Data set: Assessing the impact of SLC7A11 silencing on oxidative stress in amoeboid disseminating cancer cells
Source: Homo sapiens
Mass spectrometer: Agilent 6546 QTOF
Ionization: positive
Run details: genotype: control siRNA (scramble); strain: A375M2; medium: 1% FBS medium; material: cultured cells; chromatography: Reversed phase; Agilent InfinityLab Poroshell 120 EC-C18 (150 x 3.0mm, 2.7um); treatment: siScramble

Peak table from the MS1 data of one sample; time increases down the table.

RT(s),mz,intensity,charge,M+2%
629,1085.536,5.3e3,-,-
630,1073.868,1.0e4,-,-
630,1073.934,1.0e4,-,-
630,1150.359,7.8e3,2,-
630,1163.143,7.5e3,-,-
630,1065.342,7.1e3,-,-
630,1150.420,7.1e3,-,-
630,295.114,6.6e3,-,-
630,1007.001,6.5e3,-,-
630,696.433,6.3e3,-,-
630,1085.668,6.2e3,-,-
630,1163.354,6.0e3,-,-
630,998.937,5.9e3,-,-
630,1065.426,5.8e3,-,-
630,1077.335,5.3e3,-,-
630,919.778,5.2e3,-,-
630,1164.716,5.2e3,-,-
630,1150.286,5.2e3,2,-
631,1074.004,1.1e4,-,-
631,1150.573,1.0e4,-,-
631,1085.728,8.5e3,-,-
631,1067.328,7.7e3,-,-
631,976.728,7.2e3,-,-
631,978.472,7.1e3,-,-
631,1239.078,6.4e3,-,-
631,171.112,6.0e3,-,-
631,1163.067,5.5e3,-,-
631,1075.534,5.3e3,-,-
632,1065.601,1.1e4,-,-
632,296.159,1.1e4,-,-
632,1006.815,8.1e3,-,-
632,1150.714,7.8e3,-,-
632,1073.734,7.6e3,3,-
632,1065.404,7.3e3,-,-
632,1065.330,7.3e3,-,-
632,1074.272,6.9e3,-,-
632,1074.338,5.7e3,-,-
632,1238.993,5.7e3,-,-
632,857.369,5.3e3,-,-
633,947.712,5.5e3,-,-
634,1150.651,6.3e3,-,-
634,1073.664,6.1e3,-,-
634,1073.680,5.8e3,-,-
634,947.648,5.7e3,-,-
634,1074.141,5.6e3,-,-
634,854.299,5.2e3,-,-
635,255.943,5.4e3,-,-
636,384.203,2.6e4,2,-
636,745.415,2.0e4,-,-
637,214.927,1.6e4,-,-
637,1074.209,6.2e3,-,-
640,1028.683,5.7e3,-,-
640,648.751,5.5e3,-,-
640,589.308,5.5e3,2,-
641,269.112,6.9e3,-,-
642,406.215,1.4e4,2,-
642,789.441,9.2e3,-,-
643,396.897,7.5e3,-,-
643,764.783,5.6e3,-,-
644,611.321,7.7e3,2,-
644,416.084,6.4e3,-,-
645,873.579,5.8e3,-,-
645,998.374,5.2e3,-,-
646,348.115,1.4e4,-,-
646,327.118,8.4e3,-,-
646,249.156,8.1e3,-,-
646,896.955,7.5e3,-,-
646,822.312,6.5e3,-,-
646,873.894,5.7e3,-,-
646,897.160,5.2e3,-,-
647,355.062,2.2e4,1,-
647,230.047,1.7e4,-,-
647,251.102,1.3e4,-,-
647,291.094,1.3e4,-,-
647,301.112,8.9e3,-,-
647,127.086,8.7e3,-,-
647,822.374,6.9e3,-,-
647,824.716,6.3e3,-,-
647,931.881,6.0e3,-,-
647,586.029,5.9e3,-,-
647,931.820,5.3e3,-,-
648,374.118,8.5e3,-,-
648,428.228,8.5e3,-,-
648,471.058,8.3e3,-,-
648,113.070,8.3e3,-,-
648,815.511,7.8e3,-,-
648,334.115,6.8e3,-,-
648,873.647,6.3e3,-,-
648,873.700,5.7e3,-,-
648,633.334,5.5e3,2,-
649,265.103,9.4e3,-,-
649,382.102,6.9e3,-,-
649,897.058,5.5e3,-,-
652,260.184,1.3e4,-,-
652,158.027,5.5e3,-,-
655,992.595,5.9e3,-,-
655,201.101,5.7e3,-,-
656,992.521,6.1e3,-,-
657,968.585,9.5e3,1,-
657,315.093,8.2e3,-,-
657,860.384,6.2e3,-,-
657,1023.460,5.3e3,-,-
658,701.489,2.0e4,1,-
658,209.091,1.5e4,-,-
658,1022.172,1.3e4,-,-
658,1022.284,1.2e4,1,-
658,1022.228,1.1e4,1,-
658,1022.116,1.0e4,-,-
658,1082.302,9.6e3,-,-
658,1082.421,9.5e3,-,-
658,1082.062,9.3e3,-,-
658,1022.002,8.9e3,2,-
658,968.695,8.5e3,-,-
658,920.005,8.2e3,-,-
658,876.388,8.1e3,-,-
658,1022.402,7.9e3,1,-
658,920.058,7.6e3,-,-
658,920.162,7.3e3,-,-
658,1023.613,7.3e3,-,-
658,1024.725,6.7e3,-,-
658,1083.475,6.3e3,-,-
658,860.519,5.9e3,-,-
658,604.791,5.5e3,-,-
659,101.070,1.3e4,-,-
659,1022.064,1.2e4,-,-
659,968.433,1.1e4,-,-
659,574.282,1.1e4,-,-
659,920.105,1.0e4,-,-
659,876.248,8.7e3,-,-
659,920.209,7.4e3,1,-
659,969.482,7.1e3,-,-
659,969.686,6.9e3,-,-
659,921.454,6.5e3,-,-
659,985.882,6.5e3,-,-
659,1023.504,6.3e3,-,-
659,920.447,6.1e3,-,-
660,301.112,1.5e4,-,-
660,968.321,1.0e4,-,-
660,836.461,8.4e3,-,-
660,1022.215,8.2e3,1,-
660,921.256,8.1e3,-,-
660,968.738,7.6e3,1,-
660,1023.517,7.2e3,-,-
660,1030.551,6.1e3,-,-
660,923.056,5.9e3,-,-
661,230.047,1.1e4,-,-
661,1082.243,9.9e3,-,-
661,1022.451,8.3e3,-,-
661,968.209,7.6e3,-,-
661,1008.222,7.3e3,-,-
661,968.802,7.0e3,-,-
661,968.266,6.7e3,3,-
661,1023.560,6.5e3,-,-
661,992.597,6.0e3,-,-
661,1031.889,5.9e3,-,-
662,968.373,1.4e4,-,-
662,348.114,1.0e4,-,-
662,968.475,8.2e3,-,-
662,1022.345,6.9e3,-,-
662,1029.223,6.9e3,-,-
662,978.696,5.9e3,-,-
663,195.112,1.7e4,-,-
663,968.483,1.4e4,-,-
663,277.114,1.4e4,-,-
663,876.297,6.8e3,-,-
663,1022.386,6.4e3,-,-
663,836.553,6.1e3,-,-
664,430.241,2.5e4,-,-
664,968.533,1.1e4,1,-
664,940.744,6.0e3,-,-
664,926.408,5.3e3,-,-
666,970.795,8.3e3,1,-
666,1024.608,7.2e3,-,-
666,970.734,7.0e3,1,-
666,1028.950,6.7e3,-,-
666,1024.397,6.3e3,-,-
667,1084.709,8.4e3,-,-
667,1024.506,8.2e3,-,-
667,922.102,7.1e3,-,-
667,1014.829,7.1e3,-,-
667,879.718,6.9e3,-,-
667,971.983,6.8e3,2,-
667,1033.934,6.6e3,-,-
667,968.751,5.8e3,-,-
667,1099.231,5.3e3,-,-
668,942.341,9.1e3,-,-
668,1024.557,9.1e3,-,-
668,972.242,7.9e3,-,-
668,922.203,7.4e3,-,-
668,1084.533,7.0e3,-,-
668,1110.983,6.4e3,-,-
668,942.485,6.4e3,-,-
668,970.843,6.2e3,-,-
668,1024.338,6.2e3,3,-
668,970.630,5.9e3,-,-
668,879.522,5.7e3,-,-
668,1028.827,5.5e3,-,-
669,972.111,1.0e4,-,-
669,970.584,7.6e3,-,-
669,1024.829,7.2e3,-,-
669,1084.825,6.9e3,-,-
669,923.258,6.4e3,-,-
669,970.644,6.4e3,-,-
669,1028.453,6.1e3,-,-
669,970.427,5.8e3,-,-
669,970.533,5.5e3,-,-
670,1084.541,7.6e3,-,-
670,970.745,6.3e3,-,-
671,922.002,1.0e4,-,-
671,1024.446,8.5e3,-,-
671,942.626,7.9e3,-,-
671,1024.626,7.3e3,-,-
671,923.207,6.6e3,-,-
671,970.691,6.1e3,-,-
671,1014.902,5.8e3,-,-
672,196.916,9.8e3,-,-
672,1034.169,7.3e3,-,-
673,1084.582,8.9e3,-,-
673,249.155,6.9e3,-,-
673,1034.062,6.6e3,-,-
673,1084.597,5.8e3,-,-
674,288.179,1.3e4,-,-
674,304.152,1.0e4,-,-
674,1024.567,6.3e3,-,-
675,169.096,7.4e3,-,-
677,120.080,6.0e3,-,-
678,396.897,6.4e3,-,-
678,928.605,5.6e3,-,-
679,353.114,9.2e3,-,-
679,200.928,7.8e3,-,-
679,110.008,5.9e3,-,-
680,309.125,2.6e4,-,-
680,386.130,9.1e3,-,-
681,201.101,5.2e3,-,-
682,382.181,5.6e3,-,-
682,211.142,5.5e3,-,-
682,1157.493,5.5e3,-,-
683,360.199,1.8e4,-,-
683,1024.625,5.5e3,-,-
684,284.137,2.1e4,-,-
684,352.124,1.2e4,-,-
684,146.059,9.1e3,-,-
684,132.080,8.8e3,-,-
684,144.080,6.1e3,-,-
684,1026.176,6.0e3,-,-
684,396.883,5.3e3,-,-
685,278.905,5.9e3,-,-
685,118.065,5.8e3,-,-
685,1061.024,5.5e3,-,-
685,1062.696,5.3e3,-,-
687,218.888,1.3e4,-,-
687,264.897,1.0e4,-,-
687,136.930,8.4e3,-,-
687,320.851,6.6e3,-,-
687,224.905,6.0e3,-,-
687,654.769,5.9e3,-,-
688,434.842,2.4e4,-,-
688,298.868,1.9e4,-,-
688,566.842,1.6e4,-,-
688,450.808,1.4e4,-,-
688,304.885,1.0e4,-,-
688,282.891,9.1e3,-,-
688,326.867,8.3e3,-,-
688,440.859,7.2e3,-,-
688,410.817,7.0e3,-,-
688,654.763,6.4e3,-,-
688,352.932,5.7e3,-,-
689,214.926,1.8e4,-,-
689,140.949,1.4e4,-,-
689,242.915,1.3e4,-,-
689,374.902,1.3e4,-,-
689,626.770,9.8e3,-,-
689,604.789,8.4e3,-,-
689,632.789,8.0e3,-,-
689,414.838,7.1e3,-,-
689,394.850,6.5e3,-,-
689,462.840,6.1e3,-,-
689,472.789,5.5e3,-,-
689,374.915,5.5e3,-,-
689,676.748,5.4e3,-,-
690,428.827,2.5e4,-,-
690,258.880,1.2e4,-,-
690,372.869,9.7e3,-,-
690,158.968,7.8e3,-,-
690,648.752,7.3e3,-,-
690,229.139,6.2e3,-,-
690,670.734,6.2e3,-,-
690,824.711,5.2e3,-,-
691,332.126,2.2e4,-,-
691,398.075,1.8e4,1,-
691,456.825,1.5e4,-,-
691,218.047,1.1e4,-,-
691,574.028,1.0e4,-,-
691,610.804,1.0e4,-,-
691,126.936,8.3e3,-,-
691,632.785,8.2e3,-,-
691,218.909,7.3e3,-,-
691,109.942,6.8e3,-,-
691,252.864,6.2e3,-,-
691,478.806,6.2e3,-,-
691,552.853,6.2e3,-,-
691,118.946,5.8e3,-,-
691,749.991,5.5e3,-,-
691,420.854,5.4e3,-,-
691,269.134,5.3e3,-,-
692,261.089,2.7e4,-,-
692,445.360,2.2e4,-,-
692,287.068,2.0e4,-,-
692,155.081,1.5e4,-,-
692,235.073,1.4e4,-,-
692,169.096,9.6e3,-,-
692,102.942,6.5e3,-,-
692,596.011,5.6e3,-,-
693,398.872,7.4e3,-,-
693,295.069,6.8e3,-,-
693,396.892,6.1e3,-,-
694,240.148,1.9e4,-,-
695,130.064,1.8e4,-,-
695,132.080,1.5e4,-,-
695,146.059,1.1e4,-,-
695,117.057,1.1e4,-,-
695,158.083,9.7e3,-,-
695,505.041,7.7e3,-,-
696,313.114,2.1e4,-,-
696,103.053,1.3e4,-,-
696,144.080,1.1e4,-,-
696,120.078,1.0e4,-,-
696,143.072,7.7e3,-,-
696,104.049,7.4e3,-,-
696,146.095,6.4e3,-,-
697,337.124,8.1e3,-,-
700,170.047,1.8e4,-,-
700,505.207,1.2e4,-,-
700,507.205,1.1e4,-,-
701,103.955,6.2e3,-,-
702,986.314,1.0e4,-,-
702,180.063,9.7e3,-,-
702,992.495,6.8e3,-,-
703,988.147,7.0e3,-,-
703,940.746,6.0e3,-,-
703,1073.617,5.8e3,-,-
703,1071.625,5.7e3,-,-
704,1071.365,7.8e3,-,-
704,998.632,7.3e3,-,-
704,986.398,7.1e3,-,-
704,910.529,7.0e3,-,-
704,1073.278,6.9e3,-,-
704,990.797,6.8e3,-,-
704,1075.110,6.6e3,2,-
704,986.151,6.6e3,-,-
704,1078.605,6.4e3,-,-
704,910.367,6.3e3,-,-
704,912.140,6.3e3,-,-
704,910.604,6.2e3,-,-
704,1071.536,6.2e3,-,-
704,986.472,6.1e3,-,-
704,993.572,5.9e3,-,-
704,1077.887,5.8e3,-,-
704,1082.448,5.6e3,-,-
704,1075.804,5.6e3,-,-
704,989.650,5.4e3,3,-
705,1074.856,8.0e3,-,-
705,1168.758,7.4e3,-,-
705,990.723,7.2e3,-,-
705,993.642,7.1e3,-,-
705,990.563,6.9e3,-,-
705,1168.855,6.7e3,-,-
705,1073.194,6.7e3,-,-
705,1074.869,5.7e3,-,-
705,251.124,5.7e3,-,-
705,1076.536,5.5e3,-,-
705,1171.029,5.5e3,-,-
705,1085.529,5.4e3,-,-
705,1170.579,5.4e3,-,-
706,345.186,1.4e4,-,-
706,1071.451,1.1e4,-,-
706,1073.446,8.4e3,-,-
706,1168.767,7.4e3,-,-
706,1071.281,6.7e3,3,-
706,1073.361,6.1e3,-,-
706,1076.946,6.0e3,-,-
706,1074.701,5.9e3,-,-
706,988.066,5.8e3,-,-
706,992.637,5.6e3,-,-
707,200.142,2.4e4,-,-
707,1170.488,6.4e3,-,-
707,1073.034,5.9e3,3,-
708,339.204,1.8e4,-,-
708,1170.677,5.8e3,-,-
708,1168.563,5.7e3,-,-
708,418.877,5.2e3,-,-
709,196.916,7.1e3,-,-
711,364.171,8.4e3,-,-
711,632.782,5.8e3,-,-
713,134.070,1.7e4,-,-
713,239.087,1.5e4,-,-
714,443.188,9.1e3,-,-
715,1200.420,1.8e4,-,-
715,1121.657,1.7e4,3,-
715,1122.058,1.6e4,1,-
